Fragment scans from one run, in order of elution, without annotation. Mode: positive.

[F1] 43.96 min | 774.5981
{"mzs": [184.0439,390.2869,385.2905,198.0640,731.5875,756.6083,184.8506,633.5899,730.5774,510.3733,650.5607],
 "intensities": [1000,299,101,96,71,45,45,30,15,10,10]}

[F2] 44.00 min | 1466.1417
{"mzs": [706.6365,760.6254,732.6104,774.6786,720.6226,734.6530,943.7191,761.6993,1407.1533,889.6476,705.6738,944.7299,748.7352,707.4980,746.6860,733.7783,704.6952,845.8047,917.7496,791.7380,762.7190,718.6324],
 "intensities": [1000,802,170,147,120,113,82,67,62,46,30,24,19,18,17,15,14,14,12,11,10,10]}

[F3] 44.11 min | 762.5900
{"mzs": [184.0273,185.0044,186.0122,378.2388,497.4368],
 "intensities": [1000,279,110,18,12]}

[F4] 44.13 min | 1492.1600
{"mzs": [732.5885,760.5883,706.5734,786.6110,774.6707,746.6169,943.7369,1433.0990,761.6466,758.6779,915.6718,734.5900,800.7142,969.7491,731.6984,720.6741,787.6351,733.5964,817.8021,845.6892,730.5906],
 "intensities": [1000,772,205,195,148,117,106,80,45,43,42,41,33,31,23,21,17,17,15,14,12]}

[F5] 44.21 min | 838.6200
{"mzs": [184.0143,653.5671,184.9838,186.0086,525.4570,524.3668],
 "intensities": [1000,216,209,38,14,11]}

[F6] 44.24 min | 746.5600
{"mzs": [184.0333,605.6036,703.5322,185.0256,577.5713,604.5873,603.5900,186.0444,623.6354,386.2049],
 "intensities": [1000,294,188,83,76,27,23,19,17,14]}

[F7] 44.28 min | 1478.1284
{"mzs": [718.5853,760.6080,774.6963,732.6494,692.5529,943.6957,1419.1479,744.6671,786.6467,734.5951,717.6032,719.3307,761.7698,762.7020,706.5975,901.7423,771.7668,716.7458,720.7473,746.5949,758.7230,775.7253],
 "intensities": [1000,667,147,103,97,95,79,74,58,57,44,42,41,28,28,25,25,21,16,16,15,14]}

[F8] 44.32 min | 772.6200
{"mzs": [184.0044,729.5060,184.9987,185.9973,631.5403,603.5719,649.5152,674.5796,713.5826,386.1682],
 "intensities": [1000,191,179,47,36,19,16,14,13,10]}

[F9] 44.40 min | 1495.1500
{"mzs": [761.6342,735.6275,760.6425,734.6305,748.7496,749.7356,775.8301,774.6661,1436.2308,733.6744,762.6368,944.7452,918.8325,943.7842,732.7837,917.7401,763.7404,820.5339,776.8901,786.8030,945.7913,788.7830],
 "intensities": [1000,953,871,829,190,129,109,97,93,74,59,59,57,52,45,40,40,30,23,16,15,14]}

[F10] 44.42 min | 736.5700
{"mzs": [184.0732,185.0769,186.0777,124.9997],
 "intensities": [1000,256,106,17]}

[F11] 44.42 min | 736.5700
{"mzs": [184.0377,185.0028,186.0351,378.2859,498.4403,376.3261,359.3156],
 "intensities": [1000,327,135,34,17,13,10]}

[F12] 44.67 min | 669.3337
{"mzs": [652.2741,295.2711,340.0006,277.2522,650.3572],
 "intensities": [1000,972,290,109,12]}

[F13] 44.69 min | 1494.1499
{"mzs": [760.6462,734.6174,733.6757,761.7318,748.6991,774.6321,732.6774,917.6836,762.7350,1435.1642,943.7323,787.6399,775.6207,707.5646,747.6997,759.7432,706.5605,788.7482,776.6167,945.5668,746.7592,735.5666],
 "intensities": [1000,926,204,155,147,132,117,85,80,76,64,41,37,31,28,27,25,24,23,20,19,19]}

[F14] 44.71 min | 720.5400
{"mzs": [579.5554,184.0270,578.6126,577.5853,580.2008,185.0200],
 "intensities": [1000,190,142,97,53,23]}

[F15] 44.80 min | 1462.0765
{"mzs": [603.6591,744.7301,718.6208,692.7164,770.6857,885.6871,758.8186,730.6750,732.6586,704.6791,884.7161,859.7742,577.6295,953.8131,746.6462,1403.1948,756.7143,706.6249,703.9757,786.7609,760.7424,935.6580],
 "intensities": [1000,824,757,497,488,403,389,354,346,235,199,156,138,119,118,117,92,92,80,80,72,72]}

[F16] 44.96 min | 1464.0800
{"mzs": [760.6641,732.6248,704.5180,944.7976,943.7866,761.6728,746.6990,703.6376,690.5997,758.5734,745.6861,718.7675,774.6868,678.4797,915.8517,897.8743,706.4583,730.7731,768.8296,692.4908,747.5240,776.7110],
 "intensities": [1000,941,853,438,425,358,215,164,159,153,148,147,131,126,124,121,121,106,105,100,93,88]}

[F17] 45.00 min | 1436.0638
{"mzs": [718.5880,732.6212,577.6116,916.7966,704.6937,730.9189,692.8558,744.8361,719.7712,733.6997,716.6294,676.7055,706.7195,770.7567,761.5542,760.7002,745.6066,858.8474,703.6442,859.7720,1377.3553,720.5344],
 "intensities": [1000,374,336,128,118,85,79,68,67,64,57,55,53,50,44,42,42,40,39,36,33,32]}

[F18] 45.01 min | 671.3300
{"mzs": [654.2690,295.3242,297.3090,296.2965,342.0715,340.0517,341.0171,614.5862,653.0080,278.2659,266.3313,615.5306,333.3295,448.4268,252.2246,314.3377,613.5222],
 "intensities": [1000,354,193,176,123,76,54,40,35,23,17,15,14,14,13,12,12]}

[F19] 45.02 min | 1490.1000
{"mzs": [760.6967,730.6155,732.6075,786.7008,758.6792,744.5963,704.6053,787.7365,774.7000,1431.2147,756.7170,970.7805,969.6790,718.6714,746.7528,703.7312,734.7023,604.7361,771.7084,745.6101,748.8026,742.6604],
 "intensities": [1000,889,558,535,430,311,273,261,246,183,168,163,154,146,133,105,104,97,94,89,87,75]}

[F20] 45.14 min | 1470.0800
{"mzs": [735.6062,734.6050,736.6840,708.6631,706.6013,748.5927,761.7015,709.8528,751.6780,749.7874,750.5526,733.8568,763.6238,762.7058,707.5731,721.6971,737.5858,764.7512,946.8032,722.6757,777.6743,918.8374],
 "intensities": [1000,608,396,333,277,190,178,162,157,155,155,144,128,126,123,114,91,68,63,53,52,51]}

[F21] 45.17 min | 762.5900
{"mzs": [184.0386,185.0151,186.0211,378.2586,385.2788,744.6578],
 "intensities": [1000,279,106,76,35,16]}

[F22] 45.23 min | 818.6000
{"mzs": [184.0190,677.6051,633.6401,759.5686,758.5800,550.3497,508.4532,552.3521,184.8336,676.6118,800.6862,774.5763,760.6458,801.6664],
 "intensities": [1000,555,163,128,107,95,27,23,21,15,13,12,11,10]}

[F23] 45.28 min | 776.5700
{"mzs": [184.0733,185.0769,387.2889,186.0777,390.2766,413.3034,292.3021,105.0699,133.1004,131.0858,119.0857,95.0861,418.3079,124.9999,109.1009,117.0697,107.0859,665.8974,580.4905,159.1169,468.5226],
 "intensities": [1000,235,157,74,38,19,16,15,15,12,12,12,12,11,11,11,10,10,10,10,10]}

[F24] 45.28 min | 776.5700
{"mzs": [390.2600,387.2852,184.0221,418.3060,758.5938,364.2372,635.5460,185.0133,413.3282,416.3342,359.2513,591.6527,186.0898,392.2963,510.4165,391.3831,577.6071,361.2690,292.3054],
 "intensities": [1000,385,340,311,217,182,119,109,100,73,65,58,44,40,21,20,17,14,11]}

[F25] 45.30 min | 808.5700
{"mzs": [183.9977,749.5009,625.5125,653.5782,750.2303,652.5473,184.9808,496.3677,667.5728],
 "intensities": [1000,976,188,83,41,34,34,13,10]}

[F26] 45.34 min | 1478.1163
{"mzs": [718.6085,760.6199,692.5991,732.7598,786.7220,774.6617,744.7064,1419.2168,943.8127,734.7024,761.7441,717.3519,746.6816,759.9321,800.7865,719.5742,733.8723,845.7975,748.6636,901.7778,969.9146,691.5322],
 "intensities": [1000,706,159,127,124,120,109,86,81,78,76,54,36,32,31,27,23,20,19,18,17,16]}

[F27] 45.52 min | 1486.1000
{"mzs": [718.7174,692.6469,794.7131,768.6576,716.5980,782.6987,627.5461,770.6674,796.8351,783.5232,577.5780,719.6837,691.8358,908.8879,732.6904,756.3240,741.8118,476.4184,690.7879,728.5428,887.9098,816.6041],
 "intensities": [1000,606,542,469,309,293,223,206,155,136,129,116,108,88,86,85,80,79,74,73,71,71]}

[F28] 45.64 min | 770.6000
{"mzs": [629.5815,184.0371,628.6370,627.6229,630.3442],
 "intensities": [1000,223,138,77,39]}

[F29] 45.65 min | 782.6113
{"mzs": [184.0396,723.5038,599.5383,641.5791,627.5651,724.2667,496.3842],
 "intensities": [1000,676,142,107,50,31,17]}

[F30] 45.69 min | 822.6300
{"mzs": [184.0218,184.9814,681.6323,763.5692,555.4468,186.0267,639.6119,554.4301,653.7045,508.4342,680.6822,637.6492],
 "intensities": [1000,115,112,58,33,30,23,23,20,18,13,11]}

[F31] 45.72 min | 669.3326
{"mzs": [652.2628,295.2715,613.5001,339.9761,277.2254,557.4623,650.9634,545.4995,312.3858],
 "intensities": [1000,872,275,250,69,36,34,12,11]}

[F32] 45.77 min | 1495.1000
{"mzs": [761.6168,734.6302,735.6391,760.6322,775.7474,748.6782,733.6580,762.6675,944.7654,774.6708,749.5940,1436.2472,917.7114,918.8550,763.6100,720.7664,945.7887,776.7388,943.6873,721.6440,732.5641,846.7639],
 "intensities": [1000,968,950,905,173,173,149,136,120,103,100,91,59,48,44,43,42,40,37,34,33,16]}

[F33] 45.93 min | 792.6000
{"mzs": [651.5703,184.0167,650.6074,748.5422,749.5590,607.6181,733.5800,652.3032,649.6210],
 "intensities": [1000,315,126,118,65,42,37,34,14]}

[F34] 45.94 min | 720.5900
{"mzs": [184.0379,579.5754,184.9820,186.0292,280.2712,578.5850,577.5699,720.5857,479.3816,480.3654,482.3754,478.3715],
 "intensities": [1000,225,138,43,35,30,21,21,21,14,12,10]}

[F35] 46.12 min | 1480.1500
{"mzs": [761.6378,719.6349,720.6329,760.6385,762.6400,718.6180,774.6274,734.6587,746.6982,745.6499,706.5282,733.7036,1421.2661,732.6365,775.6411,735.6974,744.6682,748.6771,776.6318,944.7742,736.6973,945.7463],
 "intensities": [1000,999,891,658,634,525,244,234,197,186,183,167,158,151,145,129,103,94,87,79,78,60]}

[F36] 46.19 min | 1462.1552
{"mzs": [744.6378,718.6232,758.6542,732.6525,927.6976,901.7042,1403.1602,719.3101,745.5513,868.6727,478.4470],
 "intensities": [1000,864,121,116,90,58,47,25,16,11,10]}

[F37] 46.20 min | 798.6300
{"mzs": [183.9881,184.9860,738.5449,739.5175,185.9936,614.5472,459.3288,657.5492,755.5275,615.6215,483.3734],
 "intensities": [1000,196,113,104,44,27,19,19,17,17,12]}

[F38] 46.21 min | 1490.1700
{"mzs": [745.6534,746.6433,744.6679,760.6501,759.6792,758.6604,771.7130,927.8038,772.7175,929.7928,928.7129,770.6537,719.7230,720.7408,1431.2208,718.6658,774.5957,732.6417,730.6565,786.6750,869.6725,716.8011],
 "intensities": [1000,920,735,138,127,125,94,75,71,65,64,63,55,53,51,49,25,23,21,17,17,17]}

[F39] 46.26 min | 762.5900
{"mzs": [184.0102,185.0115,186.0194,378.2608,385.2768,497.3593,577.5433],
 "intensities": [1000,268,108,29,14,10,10]}

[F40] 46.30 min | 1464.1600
{"mzs": [746.6491,745.6588,719.6295,718.6343,744.6635,720.6320,759.6768,1405.2733,732.6404,760.6708,733.6409,758.6288,734.6431,929.7131,902.7345,901.7269,903.6907,928.7255,927.6729,704.6799,747.7605,505.4536],
 "intensities": [1000,916,842,786,582,576,143,126,120,116,96,84,75,73,66,65,53,47,33,17,16,16]}

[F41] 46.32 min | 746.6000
{"mzs": [184.0239,605.5834,184.9937,186.0005,505.3776,506.4062,604.5782,603.6671],
 "intensities": [1000,187,144,42,27,19,19,19]}

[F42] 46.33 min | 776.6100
{"mzs": [184.0563,185.0470,390.2748,186.0773,387.3174,392.2719,758.6909,385.2926,591.6680,635.5872,418.3365],
 "intensities": [1000,278,198,96,75,75,41,30,24,24,24]}

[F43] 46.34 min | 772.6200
{"mzs": [184.0192,185.0068,631.5822,729.5153,186.0282,505.3708,629.5839,506.3915,630.5969,504.3635,603.6185,508.4583,507.3788],
 "intensities": [1000,185,155,52,51,41,35,35,25,22,13,10,10]}

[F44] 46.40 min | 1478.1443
{"mzs": [760.6247,718.6033,744.6168,734.6815,732.6299,774.6167,1419.2136,943.7477,745.6404,758.6270,719.4683,746.6777,901.7473,759.5944,733.6078,748.7715,842.5319,803.7434,845.7192,720.6594,478.3866],
 "intensities": [1000,819,211,185,147,125,84,74,57,52,44,38,34,33,32,28,15,15,14,13,12]}

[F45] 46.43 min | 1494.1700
{"mzs": [775.6478,719.6322,718.6140,774.6116,720.6305,776.6963,734.6394,746.7358,760.5531,748.6609,749.7267,747.6535,745.7002,1435.2562,733.6639,750.6299,762.7499,788.7462,789.7502,958.7985,744.6377,790.6612],
 "intensities": [1000,878,639,620,522,521,464,444,414,395,372,324,212,193,164,141,106,79,77,75,68,63]}

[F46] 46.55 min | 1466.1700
{"mzs": [747.6874,748.6858,746.6675,718.6682,719.6606,720.6787,745.6934,1407.3156,761.6834,760.6711,721.6507,732.6312,733.7573,762.6915,734.7131,931.8094,706.7164,722.7057,902.7620,744.7007,903.7411,901.7589],
 "intensities": [1000,990,773,746,637,511,227,164,156,151,150,124,116,103,98,83,71,67,67,60,51,47]}

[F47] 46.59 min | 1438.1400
{"mzs": [719.6335,720.6310,718.6193,733.6570,732.6428,734.6678,1379.2014,902.7155,903.7421,901.6927,746.7027,692.6982,721.6342,706.6171,745.6638,478.4466,693.7584,843.6963],
 "intensities": [1000,773,717,125,112,106,77,77,69,49,41,31,20,15,14,13,12,11]}

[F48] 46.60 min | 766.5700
{"mzs": [707.5437,625.5767,184.0512,723.5397,379.2943,378.2756,708.3625,380.2904,388.3049,583.5564,748.6391,389.2949,561.5594,626.2546,387.3200,526.4039],
 "intensities": [1000,501,130,81,69,49,36,34,33,23,20,18,16,16,16,13]}

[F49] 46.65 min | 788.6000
{"mzs": [184.0651,185.0191,603.6035,186.0373,198.0795,729.5770,745.5557,523.4714,524.5261],
 "intensities": [1000,217,116,63,19,17,13,13,12]}

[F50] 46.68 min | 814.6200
{"mzs": [184.0191,185.0049,629.6196,186.0013,755.5335,673.5461,771.4029,529.3649,525.4391,754.5559],
 "intensities": [1000,216,108,52,49,18,14,12,12,12]}

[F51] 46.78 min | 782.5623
{"mzs": [627.5897,723.5453,184.0369,641.6098,599.5575,628.2142,341.2997],
 "intensities": [1000,352,242,101,58,36,15]}

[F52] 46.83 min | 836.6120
{"mzs": [184.0182,651.5852,776.6029,777.5802,719.6382,652.6824,184.9205,552.4600,653.6564,524.4700,818.8464,775.5521,198.0863],
 "intensities": [1000,824,122,70,63,35,34,26,19,16,12,10,10]}

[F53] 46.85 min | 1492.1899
{"mzs": [746.6298,747.6282,760.6561,745.6666,748.6497,929.6840,744.6517,774.6619,1433.1180,718.6434,759.6415,761.5992,758.6097,831.6759,928.6733,762.6324,788.5743,772.6833,732.6205,870.5771],
 "intensities": [1000,202,156,128,105,87,84,66,52,47,34,23,17,16,16,15,13,13,13,13]}

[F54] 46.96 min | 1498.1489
{"mzs": [748.7115,749.7622,750.7670,751.6326,764.6964,718.6124,747.7584,722.8426,780.6873,776.9364,762.7771,721.7233,766.8722,746.6417,720.7972,752.6721,1439.3323,775.7809,777.7433,736.6630,723.8820,795.6830],
 "intensities": [1000,599,467,395,258,236,233,201,200,188,187,185,176,170,143,141,140,140,134,117,98,96]}

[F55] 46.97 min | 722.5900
{"mzs": [184.0733,185.0771,186.0778,125.0000,104.1069],
 "intensities": [1000,262,113,17,10]}

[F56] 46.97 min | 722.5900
{"mzs": [184.0196,184.9936,186.0088,663.5456,364.2249,705.5023,483.3824,484.4532,704.4324],
 "intensities": [1000,330,142,58,23,11,11,10,10]}

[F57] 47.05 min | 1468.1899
{"mzs": [747.6541,721.6453,748.6526,720.6375,746.6477,722.6367,761.6638,1409.1682,735.7402,762.7206,749.6403,736.6354,734.7629,931.7848,930.8079,760.6808,904.6881,719.7557,905.7972,903.6351,750.7197,929.7804],
 "intensities": [1000,905,671,642,527,492,150,137,134,100,98,87,85,73,73,70,65,61,54,48,34,29]}

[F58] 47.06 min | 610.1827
{"mzs": [355.0699,285.0095,221.0843,299.0616,239.0948,149.0448,281.0510,497.2720,400.9845,418.9950,344.9762,415.0360,496.2697,167.0554,441.2098,91.0575,498.2747,268.9782,440.2066,225.0428,266.9984,359.0285],
 "intensities": [1000,547,322,266,197,193,172,162,137,104,92,70,66,64,61,60,55,51,42,31,28,15]}

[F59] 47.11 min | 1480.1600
{"mzs": [720.6254,760.6342,746.6724,734.6337,761.6595,747.6553,719.6417,748.6420,774.6008,762.6611,1421.1757,943.6877,733.6914,718.6011,732.6225,917.7500,745.9531,903.7375,735.6979,775.6732,721.6635,722.6205],
 "intensities": [1000,833,621,474,206,189,175,150,150,113,110,108,106,87,70,45,43,39,34,28,24,22]}

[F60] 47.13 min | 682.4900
{"mzs": [502.5258,264.2245,520.5336,665.5577,536.6539,558.5355,504.6969,664.6227,673.6921,490.4935,626.5686,345.2782,535.5125,598.0290,339.3161,625.6895,503.5950,400.4577,399.4156,283.2876,647.2906,280.3076],
 "intensities": [1000,590,307,232,194,193,141,74,65,51,46,43,30,25,21,20,20,19,18,17,17,16]}

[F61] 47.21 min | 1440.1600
{"mzs": [720.6261,721.5972,734.6422,903.7139,719.6431,722.6091,1381.1099,718.6252,735.7112,733.6663,902.7787,844.6962,747.6884],
 "intensities": [1000,165,155,91,88,69,53,34,19,17,11,11,11]}

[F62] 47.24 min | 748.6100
{"mzs": [184.0266,185.0174,186.0230,364.2231],
 "intensities": [1000,276,110,17]}

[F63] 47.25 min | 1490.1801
{"mzs": [746.6423,744.6322,772.6624,760.6819,758.6373,927.6947,718.6224,720.6002,1431.1890,770.7325,929.7051,745.6414,747.8989,771.6523,831.7268,786.6998],
 "intensities": [1000,611,126,96,92,89,75,73,54,48,41,40,12,11,11,11]}

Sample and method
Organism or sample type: Homo sapiens
Mass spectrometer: LTQ Orbitrap Velos
Study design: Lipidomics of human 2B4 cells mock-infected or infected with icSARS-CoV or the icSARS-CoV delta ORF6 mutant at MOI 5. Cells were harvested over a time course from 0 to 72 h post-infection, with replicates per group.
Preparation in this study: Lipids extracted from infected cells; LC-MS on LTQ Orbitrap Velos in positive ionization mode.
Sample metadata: time: 72 h post-infection; dose: MOI 5; method: lipidomics, positive ionization, LTQ Orbitrap Velos; strain: 2B4; treatment: mock infection; material: cells
Data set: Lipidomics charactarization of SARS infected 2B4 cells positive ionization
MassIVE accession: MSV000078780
